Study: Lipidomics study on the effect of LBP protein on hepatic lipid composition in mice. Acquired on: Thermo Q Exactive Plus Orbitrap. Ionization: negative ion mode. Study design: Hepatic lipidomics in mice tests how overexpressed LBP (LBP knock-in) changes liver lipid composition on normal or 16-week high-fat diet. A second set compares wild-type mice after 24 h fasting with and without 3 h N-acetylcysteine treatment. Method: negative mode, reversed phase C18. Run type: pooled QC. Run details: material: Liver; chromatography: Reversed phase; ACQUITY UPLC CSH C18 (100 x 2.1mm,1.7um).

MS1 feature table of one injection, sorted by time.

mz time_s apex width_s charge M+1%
904.5247 665 1.4e6 7 1 57
856.6021 666 6.0e6 8 1 56
730.5351 668 2.4e6 8 1 40
750.5395 669 6.0e7 5 1 48
780.5501 669 2.3e7 7 1 50
818.5271 669 5.5e6 7 1 50
700.5244 669 5.3e6 7 1 46
886.5115 669 1.2e6 7 1 51
776.5552 670 6.8e6 7 1 54
848.5384 670 2.4e6 7 1 47
756.5502 670 1.5e6 8 1 53
816.6080 670 1.2e6 7 1 51
874.5742 674 3.4e6 7 1 50
806.5874 676 2.5e7 7 1 48
829.6400 677 1.3e7 7 1 52
1468.8808 677 1.7e6 7 1 83
897.6270 677 1.4e6 7 1 46
1185.7278 679 5.3e6 9 1 70
871.6136 679 1.4e6 8 1 49
702.5404 679 1.3e6 7 1 45
870.6181 679 1.2e6 7 - -
803.6238 680 1.9e7 7 1 49
752.5552 680 5.2e6 7 1 48
832.6020 681 1.1e8 8 1 51
900.5891 681 5.7e6 11 1 51
1620.2041 681 1.5e6 7 1 102
778.5706 681 1.3e6 7 1 53
208.1504 681 1.2e6 8 2 15
726.5396 682 4.3e6 7 1 46
756.5498 682 3.8e6 7 1 49
794.5656 684 2.0e7 7 1 53
882.6172 684 1.1e7 7 1 55
818.5658 684 7.9e6 7 1 52
855.6544 685 1.2e7 7 1 56
862.5525 685 1.2e6 7 1 54
768.5498 686 5.9e6 8 1 45
923.6421 686 1.6e6 7 1 66
829.6398 689 1.0e7 7 1 51
897.6267 689 1.7e6 7 1 55
728.5559 693 4.7e6 7 1 44
265.1460 693 3.3e6 12 1 13
776.5558 695 4.0e6 7 1 50
610.5381 696 2.4e7 7 1 41
858.6182 696 2.3e7 8 1 52
718.5353 696 4.6e6 7 1 45
926.6058 696 3.0e6 8 1 58
600.5097 697 5.9e6 8 1 40
627.5284 697 1.8e6 8 1 41
692.4445 699 3.0e6 8 1 42
752.5554 699 2.3e6 7 1 48
744.5507 701 4.0e7 9 1 46
812.5380 701 5.9e6 8 1 45
820.5807 701 2.0e6 8 1 54
880.5246 701 1.8e6 8 1 50
794.5661 704 2.8e7 7 1 52
862.5532 704 4.1e6 8 1 54
826.6371 704 1.7e6 7 1 55
316.7368 704 1.5e6 9 - -
744.4762 704 1.4e6 7 1 52
930.5407 704 1.3e6 8 1 48
636.5537 705 3.8e6 7 1 42
718.4601 705 2.2e6 7 1 42
662.5694 705 2.2e6 9 1 48
626.5250 705 1.3e6 7 - -
800.6213 707 7.1e6 7 1 50
790.5933 707 2.0e6 7 1 50
882.5279 707 1.3e6 7 1 47
906.6297 708 2.4e6 6 1 56
1482.8967 709 5.3e6 7 1 86
843.6556 711 8.3e6 7 1 52
852.6522 711 1.8e6 7 1 51
911.6432 711 1.8e6 7 1 51
875.6814 711 1.4e6 7 1 55
884.6340 712 2.4e6 8 - -
688.5848 712 1.3e6 7 1 50
802.5716 715 5.4e6 7 1 53
885.6296 715 2.7e6 10 1 49
846.6180 715 1.8e6 7 1 49
849.6659 715 1.7e6 7 1 50
817.6398 716 1.3e7 7 1 51
778.5713 716 1.0e7 7 1 51
770.5663 716 8.6e6 7 1 49
838.5540 716 1.3e6 8 1 48
846.5583 718 1.7e6 7 1 53
792.6084 719 1.3e6 7 1 51
612.5541 722 1.7e6 7 1 39
694.4604 722 1.3e6 7 1 41
843.6557 723 2.5e6 7 1 56
1187.7447 725 2.3e6 10 1 68
780.5874 728 2.2e6 7 1 49
804.5879 728 1.7e6 7 1 52
650.5699 730 1.4e6 6 1 40
732.4763 730 1.1e6 7 1 42
624.5541 733 2.9e6 7 1 39
706.4605 733 2.1e6 6 1 42
614.5255 733 1.4e6 6 1 39
796.5821 733 1.2e6 8 1 56
778.5716 737 6.6e6 7 1 54
728.5562 737 2.3e6 10 1 47
872.6787 737 1.7e6 7 1 55
846.5591 737 1.5e6 7 1 49
676.5848 739 1.1e6 7 1 47
814.6372 740 3.1e6 7 1 54
860.6332 741 3.6e6 12 1 57
846.6635 741 3.5e6 7 1 41
834.6188 741 2.8e6 7 1 52
993.6451 741 1.9e6 8 1 59
1016.7208 741 1.6e6 6 1 62
650.5694 741 1.0e6 6 1 44
925.6577 743 9.3e6 7 1 55
857.6698 744 1.1e8 8 1 55
1670.3415 744 1.8e6 6 1 109
797.6455 744 1.3e6 7 1 45
214.4174 744 1.3e6 8 2 15
847.6400 744 1.2e6 6 1 50
730.5711 747 2.0e6 5 1 38
990.7044 747 1.6e6 7 1 69
1247.3015 747 1.4e6 5 1 112
1644.3264 747 1.3e6 5 1 98
780.5867 748 2.4e6 7 1 44
831.6547 750 1.5e8 7 1 51
899.6418 750 8.1e6 10 1 50
1618.3101 750 2.6e6 7 1 96
771.6298 750 2.0e6 7 1 48
207.9135 750 1.7e6 7 2 15
754.5707 750 1.3e6 7 1 43
821.6271 751 1.6e6 10 1 48
293.1737 753 1.2e6 14 1 17
265.1460 754 2.3e6 19 1 14
967.6291 754 1.5e6 11 1 51
925.6581 757 1.7e6 7 1 63
886.6495 761 1.2e6 7 1 54
756.5870 761 1.1e6 7 1 46
772.5819 762 7.5e6 8 1 47
840.5691 762 1.7e6 8 1 49
664.5846 764 2.9e7 5 1 47
746.4913 764 1.5e7 5 1 46
654.5562 764 1.0e7 5 1 57
798.5975 764 1.8e6 8 1 45
732.5720 764 1.3e6 5 1 63
316.7367 765 1.1e6 20 - -
638.5692 766 3.8e7 7 1 44
720.4755 766 1.3e7 7 1 44
628.5406 766 1.0e7 7 1 41
706.5562 766 1.3e6 7 1 44
854.6677 768 1.5e7 7 1 56
844.6392 768 3.0e6 5 - -
922.6549 768 2.8e6 7 1 53
936.5747 768 1.3e6 7 1 53
846.6376 768 1.1e6 4 1 51
859.6854 769 2.5e6 7 1 57
822.5963 769 1.1e6 7 1 63
690.5998 770 3.7e7 7 1 48
772.5065 770 1.2e7 7 1 46
680.5714 770 8.5e6 7 1 51
707.5901 770 3.7e6 7 1 52
758.5873 770 1.5e6 7 1 45
847.6796 770 1.2e6 7 - -
828.6524 773 3.6e7 6 1 54
896.6392 773 6.2e6 6 1 59
818.6240 773 5.4e6 8 1 52
910.5587 773 3.0e6 8 1 53
964.6267 773 1.4e6 8 1 50
664.5846 774 3.2e7 7 1 47
746.4911 774 1.1e7 7 1 44
654.5562 774 7.6e6 7 - -
833.6704 774 3.2e6 7 1 50
656.5539 774 2.5e6 7 1 43
732.5719 774 1.3e6 7 1 46
871.6867 777 1.2e6 7 1 52
877.6967 781 2.0e6 8 1 58
686.5724 781 1.2e6 6 1 40
845.6702 783 4.9e7 7 1 54
913.6578 783 8.9e6 8 1 52
981.6454 783 3.0e6 10 1 54
835.6427 783 1.1e6 8 1 51
640.5854 791 2.0e6 7 1 43
722.4917 791 1.2e6 6 1 44
710.6267 794 4.0e6 7 1 49
792.5335 794 2.6e6 7 1 50
700.5979 794 1.7e6 7 1 59
842.6684 794 1.1e6 7 1 50
678.6004 796 1.4e7 7 1 47
760.5069 796 8.9e6 7 1 46
668.5721 796 5.9e6 7 1 51
695.5906 796 2.4e6 7 1 42
684.6109 798 4.6e6 7 1 46
766.5168 798 2.7e6 7 1 47
674.5824 798 2.0e6 7 1 43
652.5849 800 2.1e7 7 1 44
734.4914 800 1.1e7 6 1 47
642.5564 800 7.9e6 6 1 45
720.5720 800 1.1e6 7 1 41
842.6681 805 9.2e6 7 1 56
832.6393 805 2.0e6 7 1 54
910.6556 805 1.8e6 7 1 60
874.6940 805 1.8e6 7 1 51
924.5750 805 1.2e6 7 1 53
678.6003 807 7.9e6 7 1 46
760.5068 807 4.4e6 7 1 48
668.5721 807 2.8e6 5 - -
695.5907 807 1.1e6 7 1 44
726.5552 809 2.5e6 7 1 58
1018.7363 809 1.8e6 6 1 62
859.6856 813 8.9e7 8 1 54
927.6734 813 9.7e6 10 1 56
849.6575 813 1.5e6 10 1 55
1674.3730 813 1.3e6 7 1 102
995.6608 816 2.6e6 12 1 61
748.5069 821 2.3e6 6 1 43
656.5723 821 1.6e6 6 - -
692.6150 827 1.9e8 5 1 48
682.5873 827 3.2e7 7 1 49
774.5221 827 3.0e7 7 1 47
709.6056 827 1.0e7 7 1 47
760.6025 827 3.0e6 7 1 52
646.6102 827 1.8e6 5 1 49
705.5919 827 1.0e6 7 1 44
698.6254 828 2.5e6 7 1 46
734.5873 831 2.9e6 8 1 45
620.5948 831 2.2e6 7 1 45
666.5999 832 1.9e8 7 1 46
656.5719 832 3.2e7 8 1 46
748.5063 832 2.6e7 8 1 44
873.7034 833 2.6e6 7 1 48
856.6833 835 1.7e7 7 1 58
924.6707 835 3.3e6 7 1 65
846.6546 835 3.2e6 7 1 55
992.6576 835 1.0e6 7 1 57
861.7010 836 1.6e6 8 1 58
938.5908 836 1.5e6 5 1 54
692.6156 839 1.7e7 7 1 49
774.5223 839 1.0e7 7 1 46
682.5871 839 6.8e6 7 - -
709.6059 839 2.4e6 7 1 47
752.4838 839 1.4e6 5 1 40
670.5776 840 3.5e6 7 1 49
873.7019 844 2.9e6 7 1 54
316.9456 847 1.1e6 99 - -
316.7368 847 1.1e6 78 - -
694.6314 848 7.0e6 7 1 47
684.6037 848 2.2e6 7 - -
776.5382 850 3.5e6 7 1 48
685.6067 853 1.2e6 11 1 69
668.6164 854 1.0e7 7 1 46
750.5225 854 4.7e6 7 1 44
658.5882 854 2.7e6 7 1 46
706.6320 857 2.1e6 5 1 55
788.5388 857 1.3e6 5 1 52
794.5494 858 2.4e6 7 1 51
712.6422 859 4.8e6 7 1 49
702.6136 859 1.8e6 7 1 52
680.6156 862 7.1e7 6 1 47
762.5224 862 2.3e7 8 1 46
670.5877 862 1.9e7 8 1 44
697.6059 862 6.0e6 8 1 46
748.6029 862 1.6e6 7 1 52
682.6318 881 2.4e6 7 1 49
764.5385 883 2.0e6 7 1 49
694.6308 890 1.4e8 7 1 48
776.5376 890 3.0e7 8 1 49
684.6028 890 2.9e7 8 1 46
711.6212 890 8.8e6 8 1 46
762.6185 890 2.8e6 5 1 46
648.6261 890 1.3e6 7 1 52
794.6177 896 1.1e6 10 1 58
1445.9407 902 1.3e6 15 1 85
708.6470 905 4.5e6 6 1 48
790.5538 905 3.7e6 7 1 47
698.6185 905 1.6e6 7 1 49
696.6471 906 5.3e6 6 1 47
778.5536 906 3.3e6 6 1 45
686.6187 906 1.6e6 7 1 45
1495.9557 908 2.8e6 7 1 93
892.7351 910 1.6e6 5 1 69
708.6471 913 4.5e6 5 1 49
790.5539 913 3.4e6 5 1 48
698.6186 913 1.8e6 5 1 45
1395.9248 917 1.2e6 8 1 96
1471.9501 919 2.7e6 15 1 94
265.1460 919 2.0e6 26 1 12
1421.9397 920 1.4e7 7 1 85
1443.9218 920 2.4e6 7 1 87
1447.9543 924 5.7e7 8 1 90
1469.9363 927 3.2e6 14 1 83
1473.9691 931 1.1e7 7 1 93
1495.9514 932 1.4e6 10 1 91
1499.9817 936 1.1e6 14 1 79
1397.9398 941 1.1e6 10 1 82
1445.9373 942 1.1e6 8 1 82
1423.9553 943 6.1e6 10 1 85
1449.9696 948 3.5e7 10 1 90
1471.9519 948 2.8e6 12 1 90
1475.9852 950 6.8e6 10 1 91
820.7355 957 3.4e6 6 1 57
846.7507 959 1.6e6 6 1 60
1451.9854 964 1.3e7 8 1 90
1425.9713 964 3.5e6 8 1 87
1473.9675 964 1.6e6 10 1 91
725.4896 965 1.7e6 10 2 82
231.9296 965 1.6e6 72 - -
1478.0004 967 3.4e6 8 1 88
1427.9870 981 1.9e6 8 1 90
1401.9711 981 1.3e6 5 1 82
848.7663 982 1.1e6 5 1 59
1002.8444 992 2.1e6 6 1 71
976.8286 994 4.7e6 6 1 68
928.8291 1001 2.0e6 7 1 63
902.8132 1003 3.2e6 7 1 63
876.7977 1003 2.7e6 5 1 61
1004.8603 1012 1.9e6 6 1 72
956.8600 1018 3.8e6 5 1 66
904.8288 1019 1.4e7 4 1 66
930.8443 1019 1.1e7 6 1 66
918.8448 1029 2.9e6 5 1 63
944.8602 1029 1.2e6 7 1 68
958.8759 1036 3.5e6 5 1 70
922.8317 1036 1.0e6 5 1 63
932.8604 1037 8.4e6 4 1 66
960.8919 1051 1.6e6 6 1 67
444.6402 1059 2.8e6 52 - -
446.6371 1059 1.5e6 52 1 14
352.7051 1059 1.5e6 52 - -
354.7020 1059 1.2e6 52 1 10
802.5560 1064 2.6e6 4 1 47
804.5702 1064 1.4e6 4 1 41
380.7114 1093 1.8e6 46 - -
276.7973 1142 2.1e6 84 - -
249.9762 1142 2.0e6 204 1 7
444.6402 1144 2.3e6 14 - -
446.6371 1144 1.3e6 14 1 13
352.7051 1144 1.2e6 14 - -
354.7020 1144 1.1e6 14 1 8
265.1460 1164 2.6e6 164 - -
235.9242 1201 1.1e6 215 - -
231.9298 1216 1.3e6 195 - -
367.9040 1224 1.1e6 26 1 16
452.9198 1238 4.9e6 23 1 8
520.9067 1238 4.5e6 22 1 9
316.9456 1238 4.2e6 26 1 6
588.8943 1238 3.9e6 22 1 11
384.9328 1238 3.9e6 25 - -
248.9586 1238 3.3e6 30 - -
656.8815 1238 2.6e6 21 1 11
724.8685 1238 1.9e6 19 1 14
792.8558 1238 1.3e6 18 1 14
394.8880 1244 1.6e6 34 - -
316.7369 1256 1.9e6 65 - -
249.9763 1266 1.8e6 6 - -
235.9243 1266 1.5e6 6 - -
802.5564 1296 1.1e6 5 1 52
802.5565 1416 1.2e6 6 - -
